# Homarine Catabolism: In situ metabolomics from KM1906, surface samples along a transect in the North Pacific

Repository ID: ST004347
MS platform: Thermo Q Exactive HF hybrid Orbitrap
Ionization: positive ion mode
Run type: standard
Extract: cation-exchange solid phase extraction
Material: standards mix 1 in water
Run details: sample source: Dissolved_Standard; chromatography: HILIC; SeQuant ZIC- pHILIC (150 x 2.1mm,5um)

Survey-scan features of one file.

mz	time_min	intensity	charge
356.881	18.84	3.2e4	-
344.893	18.84	2.1e4	-
454.879	18.84	1.9e4	-
130.061	18.84	1.8e4	-
103.087	18.84	1.8e4	-
174.131	18.84	1.7e4	-
315.921	18.85	2.2e4	-
462.147	18.87	1.9e4	-
180.940	18.87	1.8e4	-
304.900	18.89	2.8e4	-
210.930	18.89	1.7e4	-
318.901	18.89	1.7e4	-
413.052	18.90	1.8e4	-
124.041	18.92	3.9e4	-
128.093	18.92	2.2e4	-
228.105	18.95	2.6e4	-
213.078	18.95	1.9e4	-
227.235	18.96	1.7e4	-
312.041	18.99	1.9e4	-
232.114	19.01	1.7e4	-
193.002	19.02	2.4e4	-
170.154	19.02	1.7e4	-
401.887	19.04	3.6e4	-
478.866	19.04	3.1e4	-
86.097	19.04	1.9e4	-
210.197	19.04	1.8e4	-
321.914	19.04	1.8e4	-
261.121	19.04	1.7e4	-
313.984	19.10	1.7e4	-
479.863	19.12	1.9e4	-
430.899	19.12	1.8e4	-
70.041	19.12	1.8e4	-
278.903	19.13	8.8e4	-
186.953	19.13	3.3e4	-
102.014	19.13	1.7e4	-
77.039	19.15	5.1e4	-
318.939	19.15	2.6e4	-
178.123	19.18	1.7e4	-
127.076	19.24	1.7e4	-
142.939	19.29	2.7e4	-
230.140	19.30	2.2e4	-
447.926	19.30	1.9e4	-
279.903	19.32	1.7e4	-
157.029	19.34	3.0e4	-
335.979	19.34	2.1e4	-
277.958	19.34	2.0e4	-
316.189	19.34	1.7e4	-
516.820	19.34	1.7e4	-
94.046	19.35	2.1e4	-
467.120	19.37	2.0e4	-
313.984	19.37	1.7e4	-
334.090	19.38	2.1e4	-
227.238	19.41	1.9e4	-
100.051	19.41	1.7e4	-
333.056	19.41	1.7e4	-
97.065	19.43	1.8e4	-
108.045	19.44	1.7e4	-
112.062	19.46	8.6e4	-
135.067	19.46	2.0e4	-
93.041	19.46	1.7e4	-
91.042	19.48	5.3e4	-
148.112	19.48	1.6e4	-
218.896	19.49	1.8e4	-
299.943	19.49	1.7e4	-
214.906	19.51	2.0e4	-
120.973	19.52	5.5e4	-
214.984	19.52	2.2e4	-
240.143	19.54	1.6e4	-
141.091	19.57	1.9e4	-
153.077	19.57	1.8e4	-
304.249	19.57	1.8e4	-
413.052	19.58	1.7e4	-
274.937	19.60	1.8e4	-
198.950	19.68	1.8e4	-
89.060	19.68	1.7e4	-
77.039	19.72	5.4e4	-
232.114	19.72	1.8e4	-
143.049	19.74	1.9e4	-
159.065	19.75	2.0e4	-
230.175	19.75	1.7e4	-
188.942	19.77	1.8e4	-
277.958	19.77	1.8e4	-
469.939	19.77	1.7e4	-
124.041	19.82	3.2e4	-
94.046	19.82	1.8e4	-
227.240	19.83	1.9e4	-
153.091	19.85	2.1e4	-
298.910	19.85	1.9e4	-
234.116	19.85	1.8e4	-
318.900	19.85	1.8e4	-
419.047	19.85	1.7e4	-
122.097	19.86	1.8e4	-
103.087	19.88	2.4e4	-
74.061	19.93	5.3e4	-
304.249	19.93	1.9e4	-
82.014	19.97	1.9e4	-
89.060	20.00	1.8e4	-
378.863	20.02	2.5e4	-
127.112	20.02	2.1e4	-
183.102	20.02	1.9e4	-
